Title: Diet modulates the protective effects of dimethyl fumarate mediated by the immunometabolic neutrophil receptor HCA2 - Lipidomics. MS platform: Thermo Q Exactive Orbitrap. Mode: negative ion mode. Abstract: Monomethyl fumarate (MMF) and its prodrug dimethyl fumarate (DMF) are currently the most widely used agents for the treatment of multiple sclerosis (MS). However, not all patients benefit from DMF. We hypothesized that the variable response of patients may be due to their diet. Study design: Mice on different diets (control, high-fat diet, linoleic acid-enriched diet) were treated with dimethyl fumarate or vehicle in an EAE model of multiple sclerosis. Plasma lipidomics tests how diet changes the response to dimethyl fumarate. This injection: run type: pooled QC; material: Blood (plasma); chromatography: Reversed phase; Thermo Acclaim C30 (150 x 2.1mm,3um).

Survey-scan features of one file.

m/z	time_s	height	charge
315.0422	751	8.2e4	-
1583.8775	751	7.7e4	-
1534.8089	751	7.6e4	1
1562.8967	751	7.3e4	1
1044.5785	751	6.4e4	1
896.4773	751	5.8e4	1
339.2007	751	5.8e4	-
1058.5260	751	5.3e4	1
990.5362	751	5.0e4	1
1112.5660	751	5.0e4	1
1630.8866	751	4.8e4	1
964.4665	751	4.8e4	-
1126.5154	751	4.7e4	1
1602.7986	751	4.3e4	1
1006.5267	751	4.1e4	-
370.2251	751	3.8e4	-
1399.8724	751	3.7e4	-
1222.5680	751	3.6e4	-
2281.4996	751	3.5e4	-
1533.8014	751	3.5e4	-
1194.5032	751	3.3e4	1
896.6403	751	3.2e4	-
2319.5084	751	3.1e4	-
1097.5468	751	2.9e4	-
1305.2287	751	2.8e4	-
1086.5914	754	9.0e4	1
2292.4900	754	8.7e4	1
848.5826	754	6.6e4	-
1154.5801	754	6.3e4	1
856.5422	754	5.3e4	-
1016.5528	754	5.3e4	1
1074.5905	754	5.0e4	1
2362.4853	754	4.8e4	-
2360.4814	754	4.6e4	-
1169.2559	754	4.4e4	-
2429.4730	754	4.4e4	-
1940.1701	754	4.0e4	1
1411.4662	754	3.5e4	-
1164.5358	754	3.5e4	-
1010.5780	754	2.7e4	-
1128.5621	757	3.6e5	1
1196.5500	757	2.4e5	1
1070.5292	757	2.1e5	1
1002.5419	757	1.7e5	1
1138.5175	757	1.6e5	1
1264.5354	757	1.5e5	1
1464.8990	757	1.3e5	1
1206.5047	757	1.3e5	1
1332.5253	757	9.1e4	1
1274.4897	757	8.6e4	1
846.5812	757	7.4e4	-
873.6022	757	7.4e4	1
982.5549	757	7.4e4	-
1050.5426	757	6.9e4	-
1668.2219	757	6.7e4	1
938.6141	757	6.2e4	-
1006.6020	757	6.1e4	-
1152.5319	757	5.9e4	1
914.5676	757	5.7e4	-
1804.1898	757	4.8e4	1
1872.1786	757	4.7e4	1
1118.5283	757	4.5e4	-
900.6366	757	4.3e4	-
1186.5163	757	4.1e4	-
1077.5635	757	4.1e4	1
1736.2064	757	4.0e4	1
1216.4612	757	4.0e4	-
941.5906	757	3.7e4	-
1220.5187	757	3.3e4	-
1211.5685	757	2.7e4	-
1342.4781	759	5.6e4	1
1400.5099	759	5.3e4	-
1284.4475	759	4.3e4	1
1084.5421	759	4.3e4	-
648.3668	759	3.6e4	-
1122.5426	759	3.3e4	-
483.7976	759	3.2e4	-
811.6085	759	3.2e4	-
1278.5506	759	3.2e4	-
1254.5042	759	3.0e4	-
1410.4684	761	4.3e4	-
702.5473	761	3.7e4	-
1352.4346	761	3.3e4	-
1288.5070	761	2.9e4	1
692.3628	761	2.9e4	-
501.4329	763	1.6e5	1
1101.5980	763	5.6e4	1
1169.5837	763	3.7e4	-
1632.9617	763	2.9e4	1
897.6353	764	2.3e5	1
769.6251	764	2.1e5	1
965.6225	764	1.2e5	1
1277.8129	764	1.1e5	1
1033.6110	764	1.1e5	1
892.6461	764	7.4e4	1
2267.4778	764	3.7e4	1
1374.8593	764	3.0e4	-
919.9106	764	2.7e4	-
1590.8520	767	3.3e5	1
610.5434	767	1.7e5	1
